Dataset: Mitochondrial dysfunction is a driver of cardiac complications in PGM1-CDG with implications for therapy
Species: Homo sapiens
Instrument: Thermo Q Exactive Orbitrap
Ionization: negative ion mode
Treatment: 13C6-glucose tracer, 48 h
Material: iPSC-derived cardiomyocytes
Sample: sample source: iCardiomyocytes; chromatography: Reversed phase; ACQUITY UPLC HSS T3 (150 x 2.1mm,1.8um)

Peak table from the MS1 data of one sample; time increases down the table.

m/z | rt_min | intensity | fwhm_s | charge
426.133 | 23.25 | 4.4e5 | 10 | -
566.454 | 23.26 | 2.0e6 | 11 | 1
328.249 | 23.26 | 1.0e6 | 17 | 1
560.244 | 23.26 | 9.4e5 | 7 | 1
465.297 | 23.26 | 7.0e5 | 13 | 1
390.150 | 23.26 | 6.2e5 | 16 | -
308.147 | 23.27 | 7.4e6 | 14 | 1
227.142 | 23.27 | 2.2e6 | 14 | 1
386.254 | 23.27 | 6.3e5 | 13 | -
497.323 | 23.27 | 6.2e5 | 15 | 1
507.344 | 23.27 | 5.6e5 | 15 | -
388.270 | 23.27 | 5.4e5 | 15 | -
286.129 | 23.27 | 5.2e5 | 36 | -
132.923 | 23.28 | 4.9e6 | 188 | -
436.219 | 23.28 | 3.8e6 | 15 | 1
385.270 | 23.28 | 2.4e6 | 15 | 1
475.279 | 23.28 | 1.8e6 | 13 | 1
469.292 | 23.28 | 1.6e6 | 15 | 1
322.132 | 23.28 | 1.0e6 | 14 | -
439.318 | 23.28 | 7.6e5 | 16 | 1
471.308 | 23.28 | 4.5e5 | 15 | -
226.139 | 23.29 | 3.8e6 | 11 | -
97.030 | 23.30 | 5.2e5 | 14 | -
270.243 | 23.31 | 6.0e6 | 16 | 1
226.151 | 23.31 | 2.7e6 | 13 | -
226.155 | 23.31 | 4.8e5 | 9 | -
99.009 | 23.31 | 4.7e5 | 15 | -
226.136 | 23.32 | 6.3e5 | 19 | -
513.319 | 23.32 | 5.4e5 | 17 | -
270.134 | 23.33 | 2.7e6 | 13 | 1
282.134 | 23.33 | 1.0e6 | 12 | -
192.139 | 23.33 | 9.0e5 | 47 | -
526.358 | 23.33 | 7.3e5 | 14 | -
244.119 | 23.33 | 7.1e5 | 23 | -
481.292 | 23.34 | 2.2e6 | 12 | 1
525.355 | 23.36 | 2.5e6 | 14 | -
438.286 | 23.38 | 6.7e5 | 11 | 1
313.213 | 23.39 | 2.2e6 | 16 | 1
224.093 | 23.39 | 5.4e5 | 12 | -
527.407 | 23.39 | 5.3e5 | 13 | 1
210.114 | 23.41 | 6.8e5 | 56 | -
164.084 | 23.41 | 5.0e5 | 14 | -
271.155 | 23.41 | 2.3e6 | 17 | 1
314.197 | 23.41 | 1.5e6 | 16 | 1
528.329 | 23.41 | 5.6e5 | 13 | 1
450.297 | 23.42 | 6.9e5 | 12 | 1
300.145 | 23.42 | 5.9e5 | 53 | -
468.344 | 23.43 | 4.8e5 | 17 | -
212.137 | 23.44 | 1.7e6 | 5 | -
229.164 | 23.46 | 9.3e5 | 36 | -
338.269 | 23.47 | 5.2e5 | 16 | -
223.145 | 23.49 | 5.4e6 | 18 | 1
130.944 | 23.51 | 1.4e7 | 6 | -
301.213 | 23.51 | 1.8e6 | 21 | 1
282.207 | 23.53 | 3.9e6 | 16 | 1
212.137 | 23.53 | 3.1e6 | 5 | -
379.296 | 23.53 | 2.1e6 | 13 | 1
241.192 | 23.55 | 8.8e5 | 19 | -
139.076 | 23.58 | 6.9e6 | 17 | 1
314.160 | 23.58 | 1.2e6 | 51 | -
99.009 | 23.58 | 4.8e5 | 20 | -
130.944 | 23.59 | 1.6e7 | 3 | -
252.160 | 23.59 | 1.5e6 | 54 | -
85.030 | 23.59 | 1.3e6 | 19 | -
355.259 | 23.59 | 1.0e6 | 20 | -
509.360 | 23.59 | 8.2e5 | 21 | -
230.140 | 23.59 | 8.0e5 | 15 | -
253.155 | 23.60 | 2.7e6 | 24 | -
264.196 | 23.60 | 7.8e5 | 14 | -
221.129 | 23.60 | 5.3e5 | 17 | -
127.113 | 23.61 | 1.3e6 | 13 | -
342.227 | 23.62 | 2.8e6 | 21 | 1
199.098 | 23.63 | 5.7e5 | 17 | -
130.944 | 23.64 | 1.5e7 | 3 | -
196.098 | 23.64 | 2.8e6 | 14 | -
206.119 | 23.66 | 1.4e6 | 18 | -
359.254 | 23.66 | 4.5e5 | 40 | -
329.244 | 23.66 | 7.1e5 | 24 | -
343.259 | 23.67 | 8.5e6 | 25 | 1
329.207 | 23.68 | 8.3e5 | 16 | -
510.392 | 23.68 | 8.1e5 | 14 | 1
319.215 | 23.69 | 5.5e5 | 14 | -
383.254 | 23.69 | 4.9e5 | 15 | -
129.092 | 23.70 | 1.4e6 | 40 | -
283.239 | 23.70 | 1.3e6 | 21 | 1
295.202 | 23.70 | 1.2e6 | 18 | 1
125.097 | 23.70 | 4.4e5 | 41 | -
523.339 | 23.71 | 6.2e5 | 18 | -
296.186 | 23.73 | 2.2e6 | 27 | 1
411.322 | 23.75 | 2.3e6 | 13 | 1
455.312 | 23.75 | 2.0e6 | 13 | 1
200.166 | 23.76 | 7.0e5 | 18 | -
207.150 | 23.77 | 3.2e6 | 29 | 1
212.165 | 23.79 | 8.8e6 | 20 | 1
224.165 | 23.79 | 1.4e6 | 40 | 1
255.072 | 23.80 | 7.7e5 | 54 | -
340.212 | 23.81 | 5.5e6 | 18 | -
220.098 | 23.82 | 5.3e5 | 13 | -
169.048 | 23.83 | 8.1e5 | 58 | -
341.215 | 23.84 | 1.1e6 | 18 | -
279.207 | 23.84 | 5.5e5 | 18 | -
215.148 | 23.84 | 4.7e5 | 27 | -
243.171 | 23.85 | 6.4e5 | 33 | -
270.134 | 23.86 | 7.9e6 | 12 | 1
199.134 | 23.88 | 9.0e5 | 26 | -
355.223 | 23.88 | 4.4e5 | 17 | -
213.113 | 23.91 | 1.1e7 | 12 | 1
169.123 | 23.91 | 1.6e6 | 13 | -
541.423 | 23.91 | 5.5e5 | 8 | -
510.329 | 23.91 | 5.6e5 | 13 | -
147.030 | 23.91 | 5.2e5 | 28 | -
127.001 | 23.92 | 1.9e6 | 172 | -
370.259 | 23.92 | 8.4e5 | 17 | -
229.144 | 23.92 | 5.0e5 | 25 | -
300.181 | 23.93 | 1.5e7 | 14 | 1
240.160 | 23.93 | 1.4e7 | 14 | 1
286.166 | 23.93 | 1.9e6 | 20 | 1
467.313 | 23.93 | 1.2e6 | 9 | -
182.119 | 23.93 | 1.1e6 | 17 | -
180.103 | 23.93 | 7.5e5 | 18 | -
215.129 | 23.96 | 3.0e6 | 13 | 1
123.082 | 23.96 | 1.4e6 | 12 | -
224.093 | 23.96 | 7.0e5 | 14 | -
222.150 | 23.97 | 2.8e6 | 21 | -
282.171 | 23.99 | 2.5e6 | 33 | 1
223.020 | 23.99 | 2.0e6 | 168 | -
242.133 | 24.01 | 1.2e6 | 5 | -
370.186 | 24.02 | 9.0e5 | 15 | 1
483.308 | 24.03 | 2.0e6 | 10 | 1
357.238 | 24.03 | 6.3e5 | 20 | -
170.155 | 24.04 | 6.9e6 | 14 | 1
485.287 | 24.04 | 4.6e6 | 9 | 1
452.214 | 24.04 | 2.6e6 | 14 | -
198.150 | 24.04 | 1.2e6 | 20 | -
485.323 | 24.04 | 9.0e5 | 12 | 1
582.449 | 24.04 | 4.5e5 | 13 | 1
324.142 | 24.05 | 3.3e6 | 13 | 1
342.064 | 24.05 | 2.4e6 | 12 | 1
243.137 | 24.05 | 7.4e5 | 13 | -
272.150 | 24.05 | 6.7e5 | 19 | -
99.009 | 24.05 | 4.8e5 | 35 | -
253.192 | 24.07 | 3.3e6 | 13 | -
250.181 | 24.07 | 6.7e5 | 19 | -
254.176 | 24.07 | 5.8e5 | 21 | -
328.176 | 24.11 | 6.2e5 | 40 | -
254.195 | 24.12 | 5.2e5 | 13 | -
130.944 | 24.13 | 1.6e7 | 15 | -
208.134 | 24.13 | 3.0e6 | 14 | -
242.146 | 24.13 | 1.2e6 | 7 | -
113.022 | 24.13 | 5.6e5 | 55 | -
242.149 | 24.13 | 5.1e5 | 10 | -
169.012 | 24.13 | 4.4e5 | 62 | -
251.132 | 24.14 | 1.2e6 | 13 | -
366.262 | 24.14 | 1.0e6 | 11 | -
494.334 | 24.14 | 7.1e5 | 10 | -
526.166 | 24.14 | 6.0e5 | 10 | -
354.191 | 24.14 | 4.9e5 | 14 | -
274.202 | 24.15 | 4.0e6 | 12 | 1
294.170 | 24.15 | 3.8e6 | 11 | 1
208.098 | 24.15 | 8.6e5 | 21 | -
241.156 | 24.15 | 8.2e5 | 15 | -
223.145 | 24.16 | 2.9e6 | 11 | 1
268.191 | 24.16 | 2.3e6 | 13 | 1
328.212 | 24.16 | 2.3e6 | 12 | 1
337.285 | 24.16 | 1.0e6 | 47 | 1
513.355 | 24.16 | 5.2e5 | 8 | -
316.212 | 24.16 | 4.9e5 | 45 | -
223.095 | 24.17 | 9.5e5 | 11 | -
297.218 | 24.17 | 4.6e5 | 15 | -
270.207 | 24.18 | 1.4e6 | 9 | 1
283.103 | 24.18 | 1.3e6 | 113 | -
330.228 | 24.19 | 2.2e6 | 10 | 1
269.088 | 24.20 | 1.6e7 | 52 | 1
385.306 | 24.20 | 2.9e6 | 11 | 1
270.087 | 24.20 | 1.6e6 | 51 | -
169.017 | 24.20 | 6.8e5 | 159 | -
73.030 | 24.21 | 1.2e7 | 2 | -
209.067 | 24.21 | 2.8e6 | 48 | -
358.222 | 24.21 | 9.2e5 | 12 | 1
397.307 | 24.21 | 7.5e5 | 40 | -
298.202 | 24.22 | 6.0e6 | 9 | 1
271.085 | 24.23 | 1.2e6 | 48 | -
511.412 | 24.23 | 5.2e5 | 7 | -
302.197 | 24.25 | 2.4e6 | 7 | 1
297.181 | 24.25 | 1.4e6 | 14 | 1
116.929 | 24.26 | 1.1e7 | 50 | -
495.344 | 24.26 | 1.2e6 | 11 | 1
441.333 | 24.26 | 7.6e5 | 9 | 1
281.187 | 24.26 | 6.4e5 | 35 | -
270.171 | 24.27 | 4.7e6 | 23 | 1
455.312 | 24.27 | 2.2e6 | 27 | -
439.281 | 24.28 | 6.0e5 | 30 | -
481.292 | 24.28 | 5.2e5 | 21 | -
469.292 | 24.29 | 4.6e6 | 11 | 1
469.328 | 24.29 | 2.2e6 | 13 | 1
390.150 | 24.29 | 1.3e6 | 34 | -
294.132 | 24.29 | 1.1e6 | 35 | -
491.274 | 24.29 | 9.4e5 | 9 | -
336.147 | 24.29 | 4.4e5 | 10 | -
521.323 | 24.30 | 8.7e5 | 17 | 1
336.142 | 24.30 | 7.6e5 | 5 | -
418.262 | 24.30 | 5.1e5 | 9 | -
436.219 | 24.31 | 1.5e7 | 16 | 1
226.179 | 24.31 | 8.9e5 | 4 | -
456.315 | 24.31 | 7.0e5 | 23 | -
973.540 | 24.31 | 6.9e5 | 14 | -
429.260 | 24.31 | 4.9e5 | 18 | -
380.077 | 24.32 | 8.1e5 | 15 | -
227.138 | 24.32 | 7.8e5 | 7 | -
386.254 | 24.32 | 6.4e5 | 22 | -
524.371 | 24.32 | 5.7e5 | 22 | -
100.934 | 24.33 | 9.1e6 | 180 | -
724.412 | 24.33 | 4.4e6 | 14 | 1
182.155 | 24.33 | 3.5e6 | 16 | 1
326.069 | 24.33 | 2.7e6 | 11 | 1
510.392 | 24.33 | 9.8e5 | 18 | 1
508.339 | 24.33 | 5.5e5 | 9 | -
225.683 | 24.33 | 5.2e5 | 6 | -
77.674 | 24.33 | 5.2e5 | 11 | -
586.335 | 24.33 | 4.4e5 | 11 | -
116.929 | 24.34 | 1.1e7 | 63 | -
74.033 | 24.34 | 3.9e6 | 2 | -
497.359 | 24.34 | 1.7e6 | 11 | 1
262.121 | 24.34 | 1.2e6 | 19 | -
210.143 | 24.34 | 8.8e5 | 5 | -
541.350 | 24.34 | 8.2e5 | 34 | -
284.103 | 24.34 | 6.0e5 | 21 | -
654.505 | 24.34 | 5.1e5 | 7 | -
322.163 | 24.34 | 4.6e5 | 6 | -
385.270 | 24.35 | 1.7e6 | 27 | -
227.154 | 24.35 | 1.0e6 | 10 | -
147.030 | 24.35 | 6.8e5 | 56 | -
436.318 | 24.35 | 5.2e5 | 18 | -
358.095 | 24.35 | 4.7e5 | 20 | -
493.328 | 24.35 | 8.6e5 | 26 | -
210.155 | 24.35 | 5.5e5 | 7 | -
226.140 | 24.36 | 9.0e6 | 9 | -
128.108 | 24.36 | 6.7e6 | 9 | 1
171.122 | 24.36 | 5.9e6 | 14 | 1
226.137 | 24.36 | 3.7e6 | 10 | -
126.129 | 24.36 | 2.8e6 | 8 | -
324.121 | 24.36 | 1.5e6 | 16 | -
284.150 | 24.36 | 1.1e6 | 14 | -
566.454 | 24.36 | 8.8e5 | 25 | -
225.157 | 24.36 | 6.9e5 | 9 | -
226.608 | 24.36 | 6.7e5 | 5 | -
401.265 | 24.36 | 5.5e5 | 19 | -
453.273 | 24.36 | 5.2e5 | 11 | -
726.417 | 24.36 | 4.4e5 | 11 | -
119.035 | 24.37 | 5.0e6 | 292 | -
227.142 | 24.37 | 5.0e6 | 7 | -
467.313 | 24.37 | 2.4e6 | 21 | 1
322.132 | 24.37 | 1.4e6 | 24 | -
226.139 | 24.38 | 1.0e7 | 11 | -
628.283 | 24.38 | 5.7e5 | 12 | -
229.155 | 24.38 | 4.5e5 | 15 | -
124.040 | 24.38 | 4.4e5 | 7 | -
210.144 | 24.39 | 1.9e6 | 7 | -
439.317 | 24.39 | 6.7e5 | 25 | -
258.171 | 24.41 | 1.5e6 | 15 | -
226.130 | 24.41 | 9.8e5 | 2 | -
227.142 | 24.42 | 4.7e6 | 9 | -
226.128 | 24.42 | 8.0e5 | 4 | -
226.164 | 24.42 | 5.3e5 | 9 | -
141.017 | 24.43 | 1.0e7 | 3 | -
210.155 | 24.43 | 2.7e6 | 7 | -
421.307 | 24.43 | 5.9e5 | 14 | -
226.135 | 24.44 | 2.4e6 | 11 | -
555.329 | 24.44 | 5.1e5 | 17 | -
200.129 | 24.45 | 3.3e6 | 15 | 1
210.145 | 24.45 | 2.8e6 | 10 | -
126.129 | 24.45 | 2.5e6 | 7 | -
124.040 | 24.45 | 7.8e5 | 15 | -
98.939 | 24.45 | 5.7e5 | 89 | -
557.283 | 24.45 | 5.5e5 | 22 | -
258.134 | 24.46 | 5.4e6 | 12 | 1
212.154 | 24.46 | 1.9e6 | 18 | 1
226.055 | 24.46 | 1.1e6 | 3 | -
468.308 | 24.46 | 7.0e5 | 11 | -
128.950 | 24.48 | 1.1e6 | 230 | -
246.126 | 24.48 | 7.4e5 | 15 | -
450.235 | 24.49 | 7.5e5 | 23 | -
226.152 | 24.50 | 4.2e6 | 14 | -
226.153 | 24.50 | 2.9e6 | 2 | -
210.157 | 24.50 | 1.3e6 | 13 | -
351.264 | 24.51 | 5.2e5 | 14 | -
252.124 | 24.52 | 5.5e5 | 18 | -
292.152 | 24.54 | 9.4e5 | 16 | -
301.176 | 24.54 | 5.4e5 | 17 | -
186.114 | 24.55 | 6.2e5 | 152 | -
227.155 | 24.55 | 5.1e5 | 9 | -
227.142 | 24.57 | 2.0e6 | 11 | -
132.943 | 24.57 | 6.8e5 | 98 | -
210.158 | 24.57 | 5.9e5 | 17 | -
338.269 | 24.58 | 6.0e5 | 16 | -
497.323 | 24.58 | 5.0e5 | 26 | -
210.146 | 24.59 | 2.0e6 | 6 | -
437.222 | 24.59 | 6.0e5 | 3 | -
313.213 | 24.61 | 1.2e6 | 44 | 1
226.140 | 24.62 | 2.0e6 | 5 | -
286.165 | 24.62 | 1.3e6 | 64 | 1
73.029 | 24.63 | 1.1e6 | 4 | -
539.334 | 24.63 | 7.9e5 | 35 | 1
481.328 | 24.63 | 5.5e5 | 17 | -
525.355 | 24.64 | 2.1e6 | 52 | 1
213.169 | 24.64 | 5.1e5 | 24 | -
251.176 | 24.67 | 1.7e6 | 14 | -
347.233 | 24.67 | 1.0e6 | 11 | -
286.238 | 24.67 | 5.3e5 | 115 | -
142.124 | 24.68 | 5.4e6 | 13 | 1
212.165 | 24.68 | 4.2e6 | 25 | -
574.387 | 24.68 | 1.0e6 | 13 | 1
471.308 | 24.68 | 9.4e5 | 13 | 1
209.166 | 24.68 | 6.9e5 | 61 | -
244.155 | 24.69 | 2.0e6 | 14 | 1
191.108 | 24.71 | 6.7e5 | 14 | -
312.127 | 24.72 | 2.0e6 | 11 | 1
342.227 | 24.73 | 1.0e7 | 15 | 1
509.360 | 24.74 | 4.4e6 | 13 | 1
310.165 | 24.74 | 1.6e6 | 18 | 1
240.124 | 24.74 | 1.2e6 | 24 | -
171.103 | 24.74 | 6.2e5 | 46 | -
537.318 | 24.74 | 4.5e5 | 13 | -
227.129 | 24.75 | 1.5e7 | 13 | 1
100.934 | 24.75 | 9.1e6 | 60 | -
282.171 | 24.75 | 2.3e6 | 47 | -
183.139 | 24.75 | 1.4e6 | 13 | -
454.281 | 24.75 | 6.9e5 | 11 | -
301.213 | 24.75 | 5.6e5 | 29 | -
226.139 | 24.76 | 1.6e6 | 13 | -
330.191 | 24.76 | 7.0e5 | 30 | -
509.324 | 24.76 | 4.9e5 | 10 | -
225.113 | 24.76 | 4.5e5 | 19 | -
184.134 | 24.77 | 5.1e6 | 13 | 1
370.186 | 24.77 | 5.0e5 | 18 | -
456.296 | 24.78 | 6.8e5 | 13 | -
140.145 | 24.79 | 4.8e5 | 11 | -
229.144 | 24.80 | 1.0e7 | 13 | 1
511.339 | 24.80 | 2.6e6 | 23 | 1
266.139 | 24.80 | 8.2e5 | 33 | -
285.181 | 24.80 | 6.1e5 | 19 | -
160.106 | 24.80 | 5.5e5 | 152 | -
156.099 | 24.80 | 5.3e5 | 11 | -
340.285 | 24.80 | 5.2e5 | 18 | -
340.139 | 24.80 | 4.7e5 | 10 | -
166.124 | 24.81 | 8.3e5 | 13 | -
113.097 | 24.81 | 5.4e5 | 57 | -
343.259 | 24.82 | 1.1e7 | 15 | 1
345.210 | 24.82 | 5.8e5 | 18 | -
237.161 | 24.82 | 5.5e5 | 16 | -
283.239 | 24.83 | 2.4e6 | 16 | 1
510.392 | 24.83 | 1.8e6 | 11 | 1
197.118 | 24.83 | 7.1e5 | 42 | -
319.215 | 24.84 | 6.0e5 | 15 | -
344.207 | 24.85 | 3.7e6 | 20 | -
225.161 | 24.85 | 4.9e5 | 18 | -
238.145 | 24.86 | 1.7e6 | 25 | -
289.165 | 24.86 | 8.1e5 | 30 | -
156.106 | 24.86 | 4.8e5 | 9 | -
324.145 | 24.87 | 6.2e5 | 9 | -
238.108 | 24.88 | 1.0e6 | 11 | -
242.176 | 24.89 | 5.7e6 | 14 | 1
243.171 | 24.90 | 2.4e6 | 14 | 1
199.134 | 24.90 | 9.5e5 | 15 | -
138.092 | 24.91 | 5.9e5 | 13 | -
209.118 | 24.92 | 7.4e5 | 14 | -
483.308 | 24.92 | 6.7e5 | 12 | -
296.150 | 24.93 | 8.8e5 | 24 | -
523.339 | 24.94 | 1.3e6 | 26 | 1
312.181 | 24.95 | 3.6e6 | 22 | 1
236.096 | 24.95 | 8.8e5 | 11 | -
356.207 | 24.96 | 3.0e6 | 21 | 1
213.150 | 24.96 | 1.1e6 | 15 | -
256.119 | 24.96 | 6.2e5 | 21 | -
227.176 | 24.97 | 2.5e6 | 43 | 1
222.150 | 24.97 | 1.3e6 | 31 | -
298.165 | 24.98 | 1.1e6 | 33 | -
228.160 | 25.03 | 1.4e7 | 25 | 1
132.923 | 25.03 | 5.2e6 | 54 | -
272.186 | 25.03 | 2.0e6 | 72 | -
210.145 | 25.03 | 9.2e5 | 28 | -
268.155 | 25.04 | 4.8e6 | 13 | 1
116.921 | 25.04 | 4.6e6 | 240 | -
226.140 | 25.05 | 5.7e5 | 8 | -
507.344 | 25.07 | 1.6e6 | 36 | 1
347.233 | 25.07 | 1.6e6 | 13 | -
407.255 | 25.07 | 6.1e5 | 14 | -
147.030 | 25.08 | 6.1e5 | 131 | -
304.176 | 25.08 | 5.3e5 | 20 | -
256.155 | 25.10 | 1.2e7 | 13 | 1
354.191 | 25.10 | 2.4e6 | 11 | 1
225.150 | 25.10 | 1.1e6 | 15 | -
223.095 | 25.11 | 4.0e6 | 14 | 1
574.387 | 25.11 | 6.7e5 | 12 | -
254.176 | 25.12 | 5.9e6 | 17 | 1
367.296 | 25.14 | 1.2e6 | 16 | 1
255.171 | 25.14 | 5.5e5 | 16 | -
226.151 | 25.15 | 4.9e5 | 22 | -
199.145 | 25.16 | 5.0e5 | 14 | -
141.089 | 25.17 | 5.2e5 | 14 | -
